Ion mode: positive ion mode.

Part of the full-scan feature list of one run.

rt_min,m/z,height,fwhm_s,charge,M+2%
15.72,695.618,1.2e1,3,-,-
15.73,567.563,3.7e1,9,-,-
15.73,652.646,3.5e1,2,-,-
15.73,453.785,2.3e1,6,-,-
15.74,618.583,5.3e1,6,-,-
15.74,548.513,4.4e1,16,-,-
15.74,664.662,3.3e1,7,1,-
15.75,620.603,5.4e1,11,-,-
15.75,593.569,3.6e1,4,-,-
15.75,165.994,3.2e1,10,-,-
15.75,508.485,3.1e1,7,-,-
15.75,146.979,2.7e1,5,-,-
15.75,679.683,2.1e1,5,-,-
15.75,569.566,1.9e1,4,-,-
15.75,564.541,5.5e1,7,-,-
15.75,562.538,4.1e1,4,-,-
15.75,672.632,3.6e1,9,-,-
15.75,186.980,3.6e1,3,-,-
15.75,609.604,3.2e1,4,-,-
15.75,841.530,2.0e1,3,-,-
15.75,394.342,1.8e1,4,-,-
15.75,710.637,1.7e1,3,-,-
15.76,551.521,3.4e1,6,-,-
15.76,284.910,3.0e1,8,-,-
15.76,555.572,2.5e1,6,-,-
15.76,484.481,2.1e1,5,-,-
15.76,527.531,1.6e1,6,-,-
15.77,507.271,5.1e1,3,-,-
15.77,574.523,4.3e1,9,-,-
15.77,313.267,4.1e1,3,-,-
15.77,589.547,2.4e1,3,-,-
15.78,676.666,3.3e1,4,-,-
15.78,577.549,2.9e1,3,-,-
15.78,513.522,9.1e0,4,-,-
15.79,630.591,4.5e1,4,-,-
15.79,522.502,4.3e1,15,1,-
15.79,560.506,2.9e1,3,-,-
15.79,217.109,1.5e1,7,-,-
15.79,103.960,1.5e1,6,-,-
15.79,508.285,1.4e1,4,-,-
15.79,110.020,9.1e0,4,-,-
15.80,243.885,5.5e1,7,-,-
15.80,662.649,3.7e1,2,-,-
15.80,408.360,1.9e1,5,-,-
15.80,445.317,1.5e1,4,-,-
15.80,371.281,1.3e1,6,-,-
15.80,716.177,1.3e1,4,-,-
15.80,648.639,5.1e1,8,-,-
15.80,526.519,4.1e1,11,-,-
15.80,549.512,2.8e1,6,-,-
15.80,520.471,2.6e1,5,-,-
15.80,482.458,2.5e1,8,-,-
15.80,521.471,2.1e1,5,-,-
15.80,217.102,1.6e1,5,-,-
15.81,588.543,5.1e1,8,-,-
15.81,634.616,5.0e1,3,-,-
15.81,562.524,4.8e1,5,-,-
15.81,540.534,4.8e1,5,-,-
15.81,632.610,4.7e1,12,-,-
15.81,508.490,3.3e1,4,-,-
15.81,603.551,2.8e1,6,-,-
15.81,706.675,2.0e1,4,-,-
15.81,615.545,1.9e1,5,-,-
15.81,717.674,1.3e1,4,-,-
15.82,652.666,3.8e1,8,-,-
15.82,507.263,3.8e1,8,-,-
15.82,639.639,1.9e1,5,-,-
15.82,689.673,1.9e1,7,-,-
15.82,244.885,1.0e1,5,-,-
15.83,526.531,4.3e1,8,-,-
15.83,140.993,3.9e1,10,-,-
15.83,619.585,3.5e1,11,-,-
15.83,686.651,2.1e1,3,-,-
15.83,424.362,1.9e1,4,-,-
15.83,671.626,1.7e1,6,-,-
15.83,559.495,1.6e1,6,-,-
15.83,105.960,1.0e1,6,-,-
15.84,245.886,3.4e1,6,-,-
15.84,560.515,3.4e1,2,-,-
15.84,186.977,3.0e1,4,-,-
15.84,569.574,2.2e1,4,-,-
15.84,692.676,2.1e1,6,-,-
15.84,547.493,2.1e1,3,-,-
15.84,705.691,1.7e1,4,-,-
15.85,596.600,4.6e1,6,-,-
15.85,633.592,2.9e1,6,-,-
15.85,401.285,2.2e1,5,-,-
15.85,102.095,1.5e1,3,-,-
15.85,732.725,1.4e1,4,-,-
15.85,695.692,1.3e1,5,-,-
15.85,117.960,1.3e1,5,-,-
15.86,510.495,3.5e1,2,-,-
15.86,525.512,2.7e1,9,-,-
15.86,656.598,2.3e1,6,-,-
15.86,101.008,1.6e1,9,-,-
15.86,536.515,4.9e1,10,-,-
15.86,605.568,4.7e1,6,-,-
15.86,646.627,4.6e1,7,-,-
15.86,664.663,4.2e1,4,-,-
15.86,565.540,3.6e1,7,-,-
15.86,284.917,2.7e1,5,-,-
15.86,100.014,2.7e1,7,-,-
15.86,413.279,2.2e1,5,-,-
15.86,556.581,1.9e1,6,-,-
15.86,250.174,1.5e1,3,-,-
15.87,579.561,4.4e1,16,-,-
15.87,145.958,4.0e1,8,-,-
15.87,602.560,3.8e1,10,-,-
15.87,623.598,3.3e1,3,-,-
15.87,586.527,3.2e1,9,-,-
15.87,112.089,2.6e1,4,-,-
15.87,642.591,2.3e1,3,-,-
15.87,494.460,2.3e1,4,-,-
15.87,712.677,2.0e1,3,-,-
15.87,722.750,1.1e1,5,-,-
15.88,113.016,4.4e1,15,-,-
15.88,607.590,3.7e1,11,-,-
15.88,498.496,3.5e1,17,-,-
15.88,537.508,3.2e1,6,-,-
15.88,595.603,3.1e1,4,-,-
15.88,528.544,2.6e1,4,-,-
15.88,927.232,2.4e1,6,-,-
15.88,691.683,2.0e1,4,-,-
15.88,464.391,1.7e1,4,-,-
15.88,124.083,1.3e1,3,-,-
15.89,636.629,4.7e1,11,-,-
15.89,223.989,2.7e1,14,-,-
15.89,136.022,1.6e1,9,-,-
15.89,709.470,1.2e1,4,-,-
15.90,644.607,3.3e1,6,-,-
15.90,658.627,3.2e1,3,-,-
15.90,666.678,2.5e1,5,-,-
15.90,100.011,2.2e1,18,-,-
15.90,484.389,2.0e1,8,-,-
15.90,484.497,1.6e1,4,-,-
15.91,638.645,4.5e1,9,-,-
15.91,508.490,2.8e1,5,-,-
15.91,407.333,2.4e1,5,-,-
15.91,142.989,1.8e1,7,-,-
15.91,101.507,1.8e1,13,-,-
15.91,618.593,5.3e1,5,-,-
15.91,512.506,3.7e1,3,-,-
15.91,470.473,2.5e1,3,-,-
15.92,574.530,4.4e1,6,-,-
15.92,563.522,3.3e1,5,-,-
15.92,631.585,3.1e1,7,-,-
15.92,553.539,3.0e1,3,-,-
15.92,663.646,2.9e1,5,-,-
15.92,685.618,2.0e1,6,-,-
15.93,526.525,4.6e1,12,-,-
15.93,243.884,4.5e1,8,-,-
15.93,593.580,4.5e1,9,-,-
15.93,630.597,3.8e1,8,-,-
15.94,616.574,4.8e1,6,-,-
15.94,534.495,3.5e1,3,-,-
15.94,690.670,2.4e1,3,-,-
15.94,627.562,1.7e1,4,-,-
15.94,697.642,1.2e1,5,-,-
15.94,336.318,1.1e1,4,-,-
15.95,658.609,4.4e1,5,-,-
15.95,560.510,3.3e1,3,-,-
15.95,339.344,2.7e1,4,-,-
15.95,101.006,1.2e1,6,-,-
15.95,335.279,1.2e1,4,-,-
15.96,618.583,5.3e1,5,-,-
15.96,536.509,5.3e1,5,-,-
15.96,581.578,4.8e1,6,-,-
15.96,553.551,3.3e1,15,-,-
15.96,542.547,3.1e1,9,-,-
15.96,142.991,2.3e1,10,-,-
15.96,482.456,2.3e1,4,-,-
15.96,492.458,1.8e1,7,-,-
15.97,630.588,4.6e1,8,-,-
15.97,520.488,2.7e1,4,-,-
15.97,602.550,4.5e1,6,-,-
15.97,522.496,4.0e1,13,-,-
15.97,629.565,2.6e1,3,-,-
15.97,937.560,2.5e1,9,-,-
15.97,727.660,8.1e0,7,-,-
15.98,103.960,2.4e1,6,-,-
15.98,186.976,2.2e1,5,-,-
15.98,673.603,2.0e1,5,-,-
15.98,453.806,9.1e0,4,-,-
15.99,662.649,4.3e1,4,-,-
15.99,563.534,3.3e1,3,-,-
15.99,649.635,3.1e1,7,-,-
15.99,558.496,2.0e1,5,-,-
15.99,380.333,1.9e1,4,-,-
15.99,526.423,1.8e1,4,-,-
15.99,763.498,1.5e1,6,-,-
15.99,749.547,8.1e0,4,-,-
16.00,184.990,5.1e1,5,-,-
16.00,588.556,3.9e1,5,-,-
16.00,182.193,3.6e1,11,-,-
16.00,678.678,3.4e1,4,-,-
16.00,663.454,1.8e1,4,-,-
16.01,660.624,4.5e1,5,-,-
16.01,567.559,3.6e1,5,-,-
16.01,601.552,2.6e1,5,-,-
16.01,525.515,2.1e1,4,-,-
16.01,687.643,2.1e1,8,-,-
16.01,506.465,1.8e1,4,-,-
16.01,495.456,1.7e1,6,-,-
16.02,581.568,4.0e1,5,-,-
16.02,674.654,3.4e1,8,-,-
16.02,628.560,2.8e1,13,-,-
16.02,532.477,2.7e1,6,-,-
16.02,339.348,2.6e1,6,-,-
16.02,587.517,2.3e1,5,-,-
16.02,675.640,2.1e1,5,-,-
16.02,509.490,1.4e1,3,-,-
16.02,727.660,8.1e0,7,-,-
16.02,536.516,4.3e1,6,-,-
16.02,623.622,3.4e1,7,-,-
16.02,589.544,2.9e1,4,-,-
16.02,539.527,2.5e1,5,-,-
16.02,555.566,2.1e1,6,-,-
16.02,689.651,2.1e1,6,-,-
16.02,497.486,1.4e1,7,-,-
16.03,600.405,4.5e1,3,-,-
16.03,508.476,2.9e1,8,-,-
16.03,702.671,2.7e1,3,-,-
16.03,611.613,2.3e1,6,-,-
16.03,145.955,1.9e1,3,-,-
16.03,545.461,1.4e1,7,-,-
16.04,577.550,3.6e1,4,-,-
16.04,630.568,3.5e1,5,-,-
16.04,112.088,1.7e1,9,-,-
16.05,616.579,4.9e1,7,-,-
16.05,524.507,4.7e1,5,-,-
16.05,560.517,3.5e1,6,-,-
16.05,534.502,3.3e1,5,-,-
16.05,665.404,1.5e1,3,-,-
16.05,758.734,1.0e1,6,-,-
16.06,367.286,4.7e1,5,-,-
16.06,652.668,4.6e1,4,-,-
16.06,644.606,4.1e1,9,-,-
16.06,182.962,3.1e1,8,-,-
16.06,182.195,2.9e1,7,-,-
16.06,293.282,2.3e1,3,-,-
16.06,102.126,1.6e1,9,-,-
16.06,685.643,1.5e1,4,-,-
16.07,588.536,4.7e1,8,-,-
16.07,617.566,3.5e1,3,-,-
16.07,614.545,3.4e1,4,-,-
16.07,647.602,3.2e1,3,-,-
16.07,633.609,3.1e1,12,-,-
16.07,570.594,2.7e1,7,-,-
16.07,597.612,2.6e1,4,-,-
16.07,533.479,1.9e1,10,-,-
16.07,355.265,1.6e1,4,-,-
16.08,607.591,4.5e1,5,-,-
16.08,630.579,3.6e1,4,-,-
16.08,572.499,3.4e1,10,-,-
16.08,140.992,3.4e1,4,-,-
16.08,603.542,2.7e1,5,-,-
16.08,598.622,2.1e1,5,-,-
16.08,500.519,1.3e1,8,-,-
16.08,422.381,1.2e1,4,-,-
16.08,562.528,5.5e1,5,-,-
16.08,648.635,5.2e1,11,-,-
16.09,662.658,4.2e1,4,-,-
16.09,596.606,4.1e1,7,-,-
16.09,640.585,3.5e1,6,-,-
16.09,670.615,3.4e1,4,-,-
16.09,546.491,2.6e1,4,-,-
16.09,136.021,2.0e1,8,-,-
16.09,468.460,1.7e1,5,-,-
16.09,440.358,1.5e1,7,-,-
16.10,588.545,3.9e1,6,-,-
16.10,591.549,3.6e1,5,-,-
16.10,704.703,3.0e1,9,-,-
16.10,695.621,2.3e1,3,-,-
16.10,698.658,1.9e1,5,-,-
16.11,510.488,4.5e1,8,-,-
16.11,584.497,2.3e1,3,-,-
16.11,667.579,1.9e1,6,-,-
16.11,626.649,1.9e1,4,-,-
16.11,102.083,1.2e1,7,-,-
16.12,618.585,5.4e1,4,-,-
16.12,562.535,4.6e1,5,-,-
16.12,621.597,3.8e1,6,-,-
16.12,574.529,3.7e1,8,-,-
16.12,186.979,3.0e1,6,-,-
16.12,583.591,2.8e1,8,-,-
16.12,557.451,1.7e1,4,-,-
16.13,647.616,3.7e1,4,-,-
16.13,688.668,3.3e1,25,-,-
16.13,520.476,2.7e1,7,-,-
16.13,627.556,2.2e1,5,-,-
16.13,542.558,2.1e1,5,-,-
16.13,509.493,1.8e1,4,-,-
16.13,394.349,1.3e1,3,-,-
16.13,565.543,3.8e1,14,-,-
16.13,186.984,2.8e1,9,-,-
16.13,103.957,2.5e1,18,-,-
16.13,706.690,2.4e1,4,-,-
16.13,626.554,2.3e1,4,-,-
16.13,523.499,2.3e1,3,-,-
16.13,284.296,2.2e1,5,-,-
16.14,496.483,3.4e1,9,-,-
16.14,625.609,2.9e1,4,-,-
16.14,544.461,1.4e1,4,-,-
16.15,579.557,4.5e1,10,-,-
16.15,111.520,3.5e1,15,-,-
16.15,140.997,3.1e1,14,-,-
16.15,561.494,2.9e1,7,-,-
16.15,339.340,2.5e1,4,-,-
16.15,494.462,2.3e1,6,-,-
16.15,744.718,1.7e1,5,-,-
16.15,694.704,1.7e1,2,-,-
16.15,380.342,1.4e1,4,-,-
16.16,664.663,4.1e1,16,1,-
16.16,617.556,3.5e1,5,-,-
16.16,600.544,3.4e1,12,-,-
16.16,663.465,2.6e1,8,-,-
16.16,384.340,2.4e1,7,-,-
16.16,715.185,2.3e1,6,-,-
16.16,470.475,1.5e1,4,-,-
16.16,705.694,1.3e1,5,-,-
16.17,610.611,5.2e1,17,-,-
16.17,560.522,4.2e1,9,-,-
16.17,525.524,2.6e1,3,-,-
16.17,555.557,2.4e1,7,-,-
16.17,716.695,2.1e1,3,1,-
16.17,542.549,2.0e1,5,-,-
16.18,406.325,4.7e1,5,-,-
16.18,678.669,4.4e1,9,-,-
16.18,589.544,4.1e1,5,-,-
16.18,524.502,4.0e1,6,-,-
16.18,674.645,3.7e1,12,-,-
16.18,687.636,2.0e1,4,-,-
16.18,727.696,1.0e1,3,-,-
16.18,385.299,3.6e1,8,-,-
16.18,672.629,3.2e1,3,-,-
16.18,677.660,2.5e1,7,-,-
16.18,284.911,2.1e1,12,-,-
16.18,509.485,1.7e1,5,-,-
16.19,692.682,4.1e1,7,-,-
16.19,609.609,4.1e1,9,-,-
16.19,613.527,3.4e1,6,-,-
16.19,445.299,2.1e1,5,-,-
16.19,518.457,2.0e1,5,-,-
16.19,217.107,2.0e1,5,-,-
16.19,112.085,2.0e1,8,-,-
16.19,712.649,1.7e1,3,-,-
16.20,635.622,4.2e1,5,-,-
16.20,614.551,3.9e1,6,-,-
16.20,645.605,3.8e1,5,-,-
16.20,702.670,3.2e1,4,-,-
16.20,484.478,2.0e1,9,-,-
16.20,715.691,1.2e1,6,-,-
16.20,791.571,1.0e1,6,-,-
16.21,621.607,4.2e1,4,-,-
16.21,602.565,4.1e1,7,-,-
16.21,682.643,2.8e1,3,-,-
16.21,571.503,1.7e1,5,-,-
16.22,562.525,5.5e1,20,-,-
16.22,660.632,4.8e1,12,-,-
16.22,624.631,4.8e1,5,-,-
16.22,549.508,3.4e1,4,-,-
16.22,112.088,2.4e1,21,-,-
16.22,319.296,2.1e1,3,-,-
16.23,602.554,5.1e1,5,-,-
16.23,605.577,4.3e1,10,-,-
16.23,572.499,2.8e1,4,-,-
16.23,663.663,2.4e1,6,-,-
16.23,443.330,2.3e1,4,-,-
16.23,391.287,1.7e1,5,-,-
16.23,492.447,1.5e1,8,-,-
16.23,478.414,1.1e1,9,-,-
16.24,630.586,5.0e1,21,-,-
16.24,565.535,4.6e1,5,-,-
16.24,139.988,4.2e1,16,-,-
16.24,522.496,3.9e1,8,-,-
16.24,539.522,2.7e1,3,-,-
16.24,698.670,1.6e1,5,-,-
16.24,534.489,4.2e1,5,-,-
16.24,666.671,3.7e1,4,-,-
16.24,182.965,2.8e1,8,-,-
16.24,653.644,2.5e1,4,-,-
16.24,129.991,1.2e1,4,-,-
16.25,139.991,4.7e1,7,-,-
16.25,642.580,4.1e1,7,-,-
16.25,567.557,4.0e1,17,-,-
16.25,651.646,3.0e1,5,-,-
16.25,494.461,2.1e1,4,-,-
16.25,525.518,2.0e1,6,-,-
16.25,709.676,1.7e1,5,-,-
16.26,406.327,4.6e1,4,-,-
16.26,609.598,4.1e1,5,-,-
16.26,631.586,4.0e1,5,-,-
16.26,690.681,3.4e1,6,-,-
16.26,671.635,1.4e1,4,-,-
16.27,638.643,5.5e1,5,-,-
16.27,550.527,5.1e1,4,-,-
16.27,588.543,4.4e1,7,-,-
16.27,146.982,3.9e1,20,-,-
16.27,537.506,3.2e1,5,-,-
16.27,692.704,2.9e1,4,-,-
